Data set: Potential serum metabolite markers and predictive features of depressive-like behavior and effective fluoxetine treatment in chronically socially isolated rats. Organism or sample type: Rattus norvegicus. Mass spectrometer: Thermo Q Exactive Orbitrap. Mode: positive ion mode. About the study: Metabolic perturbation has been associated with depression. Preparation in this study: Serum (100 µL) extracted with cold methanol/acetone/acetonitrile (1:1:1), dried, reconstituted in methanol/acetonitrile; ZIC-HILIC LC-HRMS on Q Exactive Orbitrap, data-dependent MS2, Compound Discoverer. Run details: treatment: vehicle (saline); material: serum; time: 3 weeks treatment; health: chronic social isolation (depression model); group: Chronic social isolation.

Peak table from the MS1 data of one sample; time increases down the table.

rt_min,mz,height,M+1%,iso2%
26.78,192.944,2.2e4,-,-
26.78,270.191,1.7e4,-,-
26.89,84.057,5.2e5,-,-
26.94,132.102,6.7e5,-,-
26.94,116.070,4.4e5,-,-
26.94,130.086,3.2e5,-,-
26.94,238.104,3.9e4,-,-
27.00,74.096,1.2e6,-,-
27.00,118.086,9.9e5,-,-
27.00,123.055,4.0e5,-,-
27.00,67.042,2.2e5,-,-
27.00,72.081,1.6e5,-,-
27.00,83.052,8.1e4,-,-
27.00,240.106,2.5e4,-,-
27.00,94.065,2.0e4,-,-
27.00,126.018,1.7e4,-,-
27.11,83.058,6.0e5,-,-
27.11,60.045,4.6e5,-,-
27.22,64.016,6.3e5,-,-
27.22,139.050,3.1e4,-,-
27.22,121.039,1.7e4,-,-
27.28,84.081,6.9e5,-,-
27.28,84.057,6.4e5,-,-
27.28,88.039,5.1e5,-,-
27.28,106.052,5.2e4,-,-
27.28,165.925,2.7e4,-,-
27.33,105.042,4.2e5,-,-
27.39,74.096,9.4e5,-,-
27.39,72.081,1.5e5,6,-
27.39,66.034,1.3e5,-,-
27.39,83.040,6.0e4,-,-
27.44,60.045,6.5e5,-,-
27.44,133.063,3.1e4,-,-
27.56,96.057,2.2e4,-,-
27.56,91.058,1.6e4,-,-
27.61,104.107,1.4e6,-,-
27.61,83.068,9.5e4,-,-
27.61,83.080,5.4e4,-,-
27.67,82.053,4.4e4,-,-
27.84,116.070,5.3e5,-,-
27.84,67.042,2.2e5,7,-
27.84,110.521,2.6e4,-,-
27.89,74.096,8.3e5,-,-
27.89,130.086,3.7e5,-,-
27.89,228.007,2.2e4,-,-
27.89,80.033,1.9e4,-,-
27.89,103.095,1.6e4,-,-
27.95,144.982,1.3e6,-,-
27.95,84.057,7.1e5,-,-
27.95,132.102,6.5e5,-,-
27.95,146.980,5.9e5,4,-
27.95,64.016,3.9e5,-,-
27.95,108.068,3.5e5,-,-
27.95,103.955,4.8e4,-,-
27.95,186.981,3.3e4,-,-
27.95,133.063,3.0e4,-,-
27.95,96.057,2.8e4,-,-
27.95,92.037,2.8e4,-,-
28.00,83.069,1.2e5,-,-
28.00,201.991,3.9e4,-,-
28.00,95.056,2.5e4,-,-
28.00,83.011,1.6e4,-,-
28.06,137.000,1.9e4,-,-
28.17,60.045,1.1e6,-,-
28.23,74.096,6.2e5,-,-
28.23,124.089,5.0e4,-,-
28.28,84.057,7.5e5,-,-
28.28,130.086,3.6e5,-,-
28.28,83.070,1.1e5,-,-
28.28,83.080,6.4e4,-,-
28.28,131.533,5.3e4,-,-
28.28,110.521,4.9e4,-,-
28.28,83.041,1.8e4,-,-
28.28,128.951,1.6e4,-,-
28.34,109.521,2.8e4,-,-
28.40,146.060,2.5e4,-,-
28.40,205.017,1.8e4,-,-
28.46,83.068,1.4e5,-,-
28.46,187.126,1.8e4,-,-
28.46,282.278,1.7e4,-,-
28.51,84.057,9.1e5,-,-
28.51,109.022,3.1e4,-,-
28.51,111.020,3.0e4,-,-
28.57,60.045,1.3e6,-,-
28.57,61.040,9.0e5,-,-
28.57,83.040,7.9e4,-,-
28.57,83.046,4.3e4,-,-
28.57,782.566,1.9e4,-,-
28.62,102.066,2.4e5,-,-
28.62,100.079,3.3e4,-,-
28.62,232.988,2.0e4,-,-
28.62,328.915,1.8e4,-,-
28.68,84.081,8.3e5,-,-
28.74,60.045,1.3e6,-,-
28.74,88.039,6.9e5,4,-
28.74,83.051,1.5e5,-,-
28.74,367.339,7.3e4,-,-
28.74,146.117,2.3e4,-,-
28.74,140.068,1.7e4,-,-
28.85,61.040,1.0e6,2,-
28.85,118.086,9.2e5,-,-
28.85,74.096,6.5e5,-,-
28.85,758.566,4.0e4,-,-
28.85,84.061,3.6e4,-,-
28.85,369.354,3.1e4,-,-
28.85,786.598,2.1e4,-,-
28.91,84.081,8.2e5,-,-
28.91,72.081,1.5e5,-,-
28.91,145.049,2.8e4,-,-
28.91,174.953,2.6e4,-,-
28.91,129.138,2.6e4,-,-
28.91,130.050,2.2e4,-,-
28.91,132.531,1.8e4,-,-
28.96,84.057,9.3e5,6,-
28.96,74.096,4.4e5,-,-
28.96,110.020,4.1e5,-,-
28.96,213.983,1.1e5,-,-
28.96,172.956,1.0e5,-,-
28.96,83.072,7.4e4,-,-
28.96,199.975,4.1e4,-,-
28.96,83.074,4.1e4,-,-
28.96,89.507,2.9e4,-,-
28.96,241.001,2.1e4,-,-
28.96,186.930,1.7e4,-,-
29.02,60.045,1.4e6,4,1
29.02,101.071,1.8e5,-,-
29.02,83.069,1.6e5,-,-
29.02,83.040,8.2e4,-,-
29.02,83.049,6.4e4,-,-
29.02,215.979,4.4e4,-,-
29.02,130.533,2.8e4,-,-
29.02,184.933,2.8e4,-,-
29.02,83.086,2.1e4,-,-
29.02,191.962,1.7e4,-,-
29.08,83.055,2.1e5,-,-
29.08,230.915,2.5e4,-,-
29.08,810.598,1.7e4,-,-
29.13,83.035,1.7e4,-,-
29.19,100.079,3.1e4,-,-
29.19,225.959,2.0e4,-,-
29.25,83.052,1.2e5,-,-
29.25,83.080,7.8e4,-,-
29.30,391.339,4.8e4,-,-
29.30,87.100,3.8e4,-,-
29.30,144.065,1.9e4,-,-
29.42,76.039,3.5e4,-,-
29.47,118.122,1.2e5,-,-
29.47,90.977,2.3e4,-,-
29.47,130.050,1.7e4,-,-
29.47,65.019,1.7e4,-,-
29.53,112.087,1.7e4,-,-
29.53,144.985,1.6e4,-,-
29.59,83.040,8.7e4,-,-
29.59,83.071,5.4e4,-,-
29.65,118.086,9.7e5,-,-
29.65,88.039,7.2e5,-,-
29.65,86.096,6.3e5,-,-
29.65,116.070,5.8e5,-,-
29.65,342.336,5.7e5,21,3
29.65,146.980,5.7e5,-,-
29.65,108.068,3.8e5,-,-
29.65,366.336,3.1e5,-,-
29.65,370.367,2.8e5,27,-
29.65,390.336,1.4e5,-,-
29.65,368.352,1.3e5,-,-
29.65,94.065,5.6e4,-,-
29.65,356.352,3.6e4,-,-
29.65,340.320,2.7e4,-,-
29.65,129.138,2.6e4,-,-
29.65,277.200,2.1e4,-,-
29.65,178.122,1.9e4,-,-
29.65,97.076,1.7e4,-,-
29.83,83.069,6.8e4,-,-
29.83,83.011,1.8e4,-,-
29.88,104.107,1.3e6,-,-
29.88,371.371,5.6e4,-,-
29.88,382.330,2.0e4,-,-
29.94,83.063,4.0e5,-,-
29.94,81.047,4.6e4,-,-
30.00,132.102,5.7e5,-,-
30.06,74.096,4.9e5,-,-
30.06,90.055,4.6e5,-,-
30.24,108.068,3.5e5,-,-
30.24,72.081,1.4e5,7,-
30.29,61.040,4.5e5,-,-
30.29,106.052,3.8e4,-,-
30.41,83.069,6.3e4,-,-
30.41,84.066,5.0e4,-,-
30.53,61.040,3.2e5,-,-
30.65,104.107,1.3e6,-,-
30.71,132.102,6.5e5,-,-
30.71,130.086,4.0e5,-,-
30.71,76.039,3.4e4,-,-
30.83,84.057,3.8e5,-,-
30.83,81.042,4.1e4,-,-
30.95,105.043,2.2e5,-,-
31.00,84.057,3.7e5,-,-
31.00,83.080,4.3e4,-,-
31.00,133.063,1.7e4,-,-
31.06,61.040,3.9e5,-,-
